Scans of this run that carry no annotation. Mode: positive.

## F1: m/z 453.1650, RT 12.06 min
strong (>30%): 385.179
medium (5-30%): 371.164 386.182
weak (<5%): 80.950 90.978 372.166 413.209 413.267

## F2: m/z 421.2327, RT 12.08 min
strong (>30%): 90.977 146.982 321.144 421.233
medium (5-30%): 80.948 158.964 195.122 203.044 216.923 221.055 226.952
weak (<5%): 89.060 133.086 322.148

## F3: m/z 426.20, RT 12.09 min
strong (>30%): 385.179 386.182
weak (<5%): 90.977

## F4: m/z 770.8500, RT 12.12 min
strong (>30%): 90.977 158.964 226.952
medium (5-30%): 362.927 430.914
weak (<5%): 227.956 294.939

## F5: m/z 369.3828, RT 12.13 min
strong (>30%): 324.326 325.329 369.385
medium (5-30%): 90.977 107.967
weak (<5%): 80.948 104.008

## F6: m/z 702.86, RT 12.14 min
strong (>30%): 90.977 158.964 226.952
medium (5-30%): 227.956 294.938 362.927
weak (<5%): 87.044 430.914

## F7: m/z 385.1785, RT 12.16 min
strong (>30%): 385.179
medium (5-30%): 324.326
weak (<5%): 75.063 76.104 90.977 91.925 95.963 107.967 161.955 181.950 186.156 325.328 350.420 368.392

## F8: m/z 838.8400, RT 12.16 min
strong (>30%): 158.964 226.952
medium (5-30%): 87.044 90.977 362.927 430.914
weak (<5%): 227.956 294.939 583.252

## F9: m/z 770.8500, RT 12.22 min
strong (>30%): 90.977 158.964 226.952
medium (5-30%): 362.927 430.915
weak (<5%): 227.954 294.938

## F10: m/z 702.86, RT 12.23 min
strong (>30%): 90.977 158.964 226.952
medium (5-30%): 294.939 362.927 430.913
weak (<5%): 87.044 227.955

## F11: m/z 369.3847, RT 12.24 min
strong (>30%): 324.326 325.329 369.384
medium (5-30%): 80.948 90.977 107.967

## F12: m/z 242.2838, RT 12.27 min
strong (>30%): 107.967 242.284
medium (5-30%): 85.101 90.977 106.951
weak (<5%): 174.938 175.035 175.954

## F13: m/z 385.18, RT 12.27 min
strong (>30%): 324.326 385.179
medium (5-30%): 80.948 90.977 104.008 107.967 121.140 181.949 325.330 368.386
weak (<5%): 124.071

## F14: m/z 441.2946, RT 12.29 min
strong (>30%): 441.298
medium (5-30%): 87.044 90.977 129.987 159.097 170.030 304.980 400.199

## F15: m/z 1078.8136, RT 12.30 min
strong (>30%): 115.112 117.091 173.154
medium (5-30%): 87.044 90.977 91.926 101.096 158.964 226.952 231.196 447.345
weak (<5%): 175.133 224.998 298.315

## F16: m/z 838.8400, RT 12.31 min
strong (>30%): 158.964 226.952
medium (5-30%): 87.044 90.977 294.938 362.927 430.914 583.253
weak (<5%): 227.955

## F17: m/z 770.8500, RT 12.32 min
strong (>30%): 90.977 158.964 226.952
medium (5-30%): 362.927 430.915
weak (<5%): 227.955 294.937 363.929

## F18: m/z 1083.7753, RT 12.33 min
strong (>30%): 1083.777
medium (5-30%): 158.965 226.952
weak (<5%): 79.884 90.977 91.111

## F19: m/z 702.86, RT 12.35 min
strong (>30%): 90.977 158.964 226.952
medium (5-30%): 294.938 362.927
weak (<5%): 87.044 227.955 430.914

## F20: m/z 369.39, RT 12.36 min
strong (>30%): 324.326 325.329
medium (5-30%): 90.977 107.967
weak (<5%): 80.948

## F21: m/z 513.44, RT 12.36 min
strong (>30%): 513.442
medium (5-30%): 90.977 106.951 174.938 242.925
weak (<5%): 158.964 257.267 421.732

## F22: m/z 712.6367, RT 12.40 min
strong (>30%): 712.633
medium (5-30%): 431.362 432.364 457.376 458.382
weak (<5%): 158.964 170.029 226.953 262.253 265.962 273.720 434.806

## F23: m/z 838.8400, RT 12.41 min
strong (>30%): 158.964 226.952
medium (5-30%): 90.977 362.927 430.914
weak (<5%): 87.044 227.956 294.938 498.902

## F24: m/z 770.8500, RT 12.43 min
strong (>30%): 90.977 158.964 226.952
medium (5-30%): 362.926 430.914
weak (<5%): 227.955 294.939

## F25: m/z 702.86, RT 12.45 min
strong (>30%): 90.977 158.964 226.952
medium (5-30%): 362.927 430.914
weak (<5%): 87.044 227.956 294.938

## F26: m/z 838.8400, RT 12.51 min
strong (>30%): 158.964 226.952
medium (5-30%): 90.977 294.940 362.927 430.915
weak (<5%): 87.044 227.955

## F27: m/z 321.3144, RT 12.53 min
strong (>30%): 81.070 83.086 95.086 97.101 184.889 321.315
medium (5-30%): 109.101 111.117 121.101 123.117 135.117 149.132 185.889 303.304

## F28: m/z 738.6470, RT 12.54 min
strong (>30%): 457.377 738.648
medium (5-30%): 458.380

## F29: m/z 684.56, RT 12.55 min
strong (>30%): 89.060 133.086
medium (5-30%): 85.101 87.044 97.102 117.091 177.112 226.952
weak (<5%): 83.086 111.117 134.089 158.964 447.347 667.537

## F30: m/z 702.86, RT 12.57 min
strong (>30%): 90.977 158.964 226.952
medium (5-30%): 87.044 294.939 362.926
weak (<5%): 227.955 430.914

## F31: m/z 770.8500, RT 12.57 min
strong (>30%): 90.977 158.964 226.952
medium (5-30%): 362.927 430.914
weak (<5%): 227.956 294.939

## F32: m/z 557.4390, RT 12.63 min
strong (>30%): 557.438
medium (5-30%): 80.948 90.977 158.964 216.923 226.952
weak (<5%): 82.945 87.044 91.926 193.102 218.920 227.956 236.063 274.952

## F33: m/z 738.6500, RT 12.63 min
strong (>30%): 457.377 738.648
medium (5-30%): 458.380
weak (<5%): 87.044 226.952

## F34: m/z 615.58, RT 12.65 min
strong (>30%): 582.403 582.905 615.580
medium (5-30%): 87.044 90.977 107.967 158.964 226.952 243.942

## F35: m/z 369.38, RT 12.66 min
strong (>30%): 324.326 325.329 369.384
medium (5-30%): 80.948 90.977 107.967

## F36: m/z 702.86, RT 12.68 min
strong (>30%): 90.977 158.964 226.952
medium (5-30%): 87.044 362.927
weak (<5%): 227.955 294.938 430.914

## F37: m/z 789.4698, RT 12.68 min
strong (>30%): 721.487 722.490
medium (5-30%): 90.977 127.087 226.952 469.277 470.281 493.280 563.468
weak (<5%): 87.044 158.965 299.072 519.260 564.469

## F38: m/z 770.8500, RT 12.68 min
strong (>30%): 90.977 158.964 226.952
medium (5-30%): 362.927 430.914
weak (<5%): 227.955 294.938

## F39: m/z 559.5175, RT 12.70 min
strong (>30%): 519.261 559.518
weak (<5%): 90.977 135.003 226.952

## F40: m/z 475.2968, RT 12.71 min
strong (>30%): 251.047 307.109 363.172 364.176
medium (5-30%): 135.003 252.051 308.113 419.235 420.237
weak (<5%): 270.978

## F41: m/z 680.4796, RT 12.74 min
strong (>30%): 383.141 439.203 495.266 496.269 551.329 607.391
medium (5-30%): 327.078 384.145 440.207 552.332 608.395 663.454 664.457
weak (<5%): 328.081

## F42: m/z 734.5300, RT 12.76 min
strong (>30%): 90.977 158.964 226.952
medium (5-30%): 362.928
weak (<5%): 226.973 294.938 415.383 491.185 518.420

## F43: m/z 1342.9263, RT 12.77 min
strong (>30%): 439.203 440.207 495.266 496.269 551.329 552.332 607.391 608.395 663.454 664.457
medium (5-30%): 383.142 384.144 609.400 665.463

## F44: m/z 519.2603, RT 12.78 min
strong (>30%): 519.261
medium (5-30%): 238.217
weak (<5%): 80.948 87.044 90.977 158.964 162.998 216.923 226.951 239.220 255.243

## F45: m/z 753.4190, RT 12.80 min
strong (>30%): 685.435 686.439
medium (5-30%): 87.044
weak (<5%): 90.977 226.952

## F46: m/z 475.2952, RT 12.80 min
strong (>30%): 251.047 307.109 363.173
medium (5-30%): 135.003 252.051 308.113 364.176 419.235
weak (<5%): 90.977 251.020 270.977 307.374 376.089 420.239

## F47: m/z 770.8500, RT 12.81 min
strong (>30%): 90.977 158.964 226.952
medium (5-30%): 294.938 362.927 430.914
weak (<5%): 109.076 227.955 363.931

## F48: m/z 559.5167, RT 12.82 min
strong (>30%): 519.260 559.518
weak (<5%): 90.977 158.964 304.827 338.725 508.926 539.228

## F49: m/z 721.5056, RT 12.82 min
strong (>30%): 87.044 158.964 505.400 519.259
medium (5-30%): 90.977 91.925 107.966 117.091 226.952 356.120 474.069 506.403 608.352 621.421

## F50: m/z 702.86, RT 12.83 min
strong (>30%): 90.977 158.964 226.952
medium (5-30%): 87.044 294.938 362.926 430.914
weak (<5%): 227.955

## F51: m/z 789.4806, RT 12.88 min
strong (>30%): 563.465 564.467
medium (5-30%): 90.977 158.964 226.951 353.266
weak (<5%): 87.044 227.955 265.963 325.233 519.265 551.251 756.492 789.490

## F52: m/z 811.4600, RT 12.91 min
strong (>30%): 555.222 811.462
medium (5-30%): 87.044 226.951 270.985 329.028 556.224 583.254
weak (<5%): 158.964 265.964 273.181 286.982 584.255 625.589

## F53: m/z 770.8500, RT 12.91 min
strong (>30%): 90.977 158.964 226.952
medium (5-30%): 362.927 430.914
weak (<5%): 227.956 294.938

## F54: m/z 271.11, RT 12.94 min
strong (>30%): 135.003 230.140 231.124
medium (5-30%): 124.087 148.087 149.071 162.999 225.110 254.248
weak (<5%): 77.881 90.976 163.010 213.114 230.090

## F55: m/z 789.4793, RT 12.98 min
strong (>30%): 563.465 564.468
medium (5-30%): 90.977 158.964 226.952 325.234 353.267
weak (<5%): 87.044 107.967 114.866 199.079

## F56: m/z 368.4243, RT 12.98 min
strong (>30%): 324.326 368.425
medium (5-30%): 90.977 147.014 158.965
weak (<5%): 80.948 104.008 107.967

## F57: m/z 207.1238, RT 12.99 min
strong (>30%): 124.087 165.114 166.098 207.125
medium (5-30%): 81.043 83.060 84.045 148.087 149.108 150.066 166.117 167.080 190.097
weak (<5%): 149.071

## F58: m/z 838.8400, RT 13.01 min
strong (>30%): 158.964 226.952
medium (5-30%): 90.977 227.955 294.939 362.927 430.914
weak (<5%): 87.044 363.930 498.899

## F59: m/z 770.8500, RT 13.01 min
strong (>30%): 90.977 158.964 226.952
medium (5-30%): 362.927 430.914
weak (<5%): 227.954 294.938

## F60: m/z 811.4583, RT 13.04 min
strong (>30%): 555.221 811.460
medium (5-30%): 87.044 226.952 270.986 329.027 556.222 583.253 584.257
weak (<5%): 90.977 158.964 198.965 288.995 301.210

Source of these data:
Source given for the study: environmental samples
Mass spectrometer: Q Exactive
Preparation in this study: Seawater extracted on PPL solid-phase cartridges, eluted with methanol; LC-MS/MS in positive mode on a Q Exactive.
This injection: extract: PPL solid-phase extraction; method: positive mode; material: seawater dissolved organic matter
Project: Marine DOM Hawaii K-Bay Survey
MassIVE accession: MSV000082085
